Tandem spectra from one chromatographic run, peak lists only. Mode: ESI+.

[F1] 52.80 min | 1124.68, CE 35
863.48	233
864.58	221
899.50	213
994.61	551
995.68	658
1037.82	348
1038.81	283
1065.70	6142
1066.67	9999
1095.73	208
1096.78	437
1105.66	1468
1106.61	2744

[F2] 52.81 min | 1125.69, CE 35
864.55	251
995.60	718
996.61	442
1038.67	383
1039.64	222
1066.00	1609
1066.66	9999
1067.64	7167
1096.63	421
1097.71	279
1106.65	2477
1107.67	2272

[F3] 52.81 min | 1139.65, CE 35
1010.64	401
1053.52	336
1081.59	9999
1111.65	257
1121.60	3857

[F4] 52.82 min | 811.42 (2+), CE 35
666.09	1160
679.89	2678
680.53	2629
722.70	1235
727.99	392
736.62	9999
737.50	1351
788.14	1706
793.71	615
1065.49	739
1066.57	474
1164.55	1489
1165.63	843
1221.60	623

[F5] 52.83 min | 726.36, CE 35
239.28	971
379.39	545
465.06	558
468.89	919
470.27	518
523.97	534
557.31	980
567.29	1584
608.33	903
609.38	9999
641.29	558
679.55	693
694.58	851
707.76	642

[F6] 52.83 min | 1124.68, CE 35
863.56	246
898.58	223
994.57	801
995.60	601
1037.63	340
1038.66	401
1065.66	9999
1066.65	8564
1095.61	266
1096.72	333
1105.66	2280
1106.66	2261

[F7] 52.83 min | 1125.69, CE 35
864.61	209
899.55	220
995.63	787
996.73	470
1038.65	533
1039.66	233
1065.92	1258
1066.69	9999
1067.63	7006
1096.69	356
1097.61	341
1106.67	2512
1107.67	2002

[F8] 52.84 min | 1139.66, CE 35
1010.60	355
1053.56	315
1081.59	9999
1111.64	287
1120.99	357
1121.65	3498

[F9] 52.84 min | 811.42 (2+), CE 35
666.17	1327
679.87	2031
680.52	4209
722.82	1271
736.73	9999
737.56	2035
788.32	1899
789.13	621
793.60	686
1065.50	578
1066.55	588
1164.47	1172
1165.55	1647
1222.63	657

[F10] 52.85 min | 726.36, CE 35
251.13	1114
394.61	982
471.30	837
526.45	506
527.41	803
546.25	1194
559.09	543
587.49	506
609.27	9999
671.12	1210
676.07	481
681.59	739
707.52	2712
708.77	827

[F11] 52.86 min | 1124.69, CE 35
863.57	218
864.63	211
994.61	734
995.64	657
1037.68	355
1038.70	370
1062.84	202
1065.69	9999
1066.66	9418
1095.66	322
1096.70	333
1105.67	2306
1106.66	2430

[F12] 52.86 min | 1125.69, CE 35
995.64	717
996.61	622
1038.53	431
1039.64	361
1065.95	1335
1066.70	9999
1067.65	8324
1096.65	442
1097.79	264
1106.67	2756
1107.69	2191

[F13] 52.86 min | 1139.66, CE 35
1010.72	351
1053.55	275
1081.57	9999
1111.56	299
1121.60	3774

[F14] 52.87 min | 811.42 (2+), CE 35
666.15	1310
679.79	2973
680.39	2568
681.01	521
722.69	1396
736.58	9999
737.56	2015
788.17	2124
793.68	685
801.74	679
1065.52	669
1164.52	1728
1165.54	967
1221.59	544

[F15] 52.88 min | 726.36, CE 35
350.94	264
415.14	385
416.39	648
500.32	2106
513.32	908
525.19	405
554.71	663
558.01	1832
575.66	264
608.43	3012
609.31	9999
667.01	1244
709.17	1121

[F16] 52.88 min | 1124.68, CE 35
994.53	699
995.59	679
1037.61	253
1038.57	508
1065.68	9369
1066.65	9999
1095.62	320
1096.62	476
1105.67	1971
1106.63	2842

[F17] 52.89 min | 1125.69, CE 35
995.68	654
996.64	480
1038.58	292
1066.61	9999
1067.65	6547
1096.66	435
1097.83	222
1106.67	2541
1107.69	1728

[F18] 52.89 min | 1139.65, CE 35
1010.66	288
1053.64	224
1081.57	9999
1111.68	215
1121.63	3845

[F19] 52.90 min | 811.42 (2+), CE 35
666.12	1634
680.11	8383
681.04	1016
722.62	1946
736.32	8017
737.03	9999
788.18	2536
793.15	1243
801.78	746
1065.51	1067
1164.51	2436
1165.58	1792
1221.59	820
1222.62	745

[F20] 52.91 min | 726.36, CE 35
334.10	732
394.03	799
441.68	1009
471.27	1071
546.50	647
553.34	664
570.99	1783
609.10	9999
673.56	669
682.55	937
690.29	709
705.73	1037
707.58	1073
708.75	1263

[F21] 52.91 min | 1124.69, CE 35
863.45	204
864.63	210
994.64	714
995.63	703
1037.70	371
1038.73	418
1062.85	220
1065.72	9765
1066.64	9999
1095.63	332
1096.63	355
1105.69	2196
1106.65	2541

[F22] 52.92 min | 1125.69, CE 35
995.66	676
996.70	446
1038.74	289
1066.65	9999
1067.65	6235
1096.65	319
1097.66	225
1106.64	2296
1107.66	1853

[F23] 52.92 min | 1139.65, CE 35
1010.55	325
1053.58	296
1081.58	9999
1111.75	203
1121.04	316
1121.68	3562

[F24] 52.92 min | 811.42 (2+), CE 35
666.21	1454
680.20	7006
681.00	2514
723.24	1628
736.36	4091
737.01	9999
788.36	2281
793.73	1449
1065.44	964
1066.58	879
1164.48	1642
1165.51	1824
1166.76	854
1222.61	928

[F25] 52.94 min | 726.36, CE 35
219.36	707
372.38	826
391.35	896
411.57	1057
525.99	1522
528.96	2273
552.17	506
581.49	497
609.18	9999
632.53	793
639.40	1009
640.38	809
672.36	484
679.50	669

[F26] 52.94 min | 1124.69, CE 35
994.60	688
995.60	483
1037.75	335
1038.76	346
1065.69	9999
1066.63	8730
1095.60	346
1096.69	449
1105.68	2147
1106.63	2190

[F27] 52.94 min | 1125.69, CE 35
864.56	256
995.63	811
996.65	722
1038.73	366
1039.69	328
1066.09	1767
1066.71	8393
1067.68	9999
1096.66	410
1097.69	347
1106.71	2468
1107.71	2651

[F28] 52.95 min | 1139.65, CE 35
1010.54	447
1053.55	321
1081.56	9999
1111.69	208
1121.59	3679

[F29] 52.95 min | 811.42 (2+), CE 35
665.82	633
666.53	766
680.14	4597
680.91	878
722.38	636
723.13	892
736.66	9999
737.47	2688
787.85	809
788.53	1521
794.03	757
1164.52	916
1165.60	1363
1222.55	608

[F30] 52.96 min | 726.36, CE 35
292.33	442
380.33	522
413.22	731
513.87	992
549.35	413
609.35	9999
612.77	493
640.81	454
666.75	561
668.62	447
679.54	909
707.47	1401
708.43	1435
709.20	401
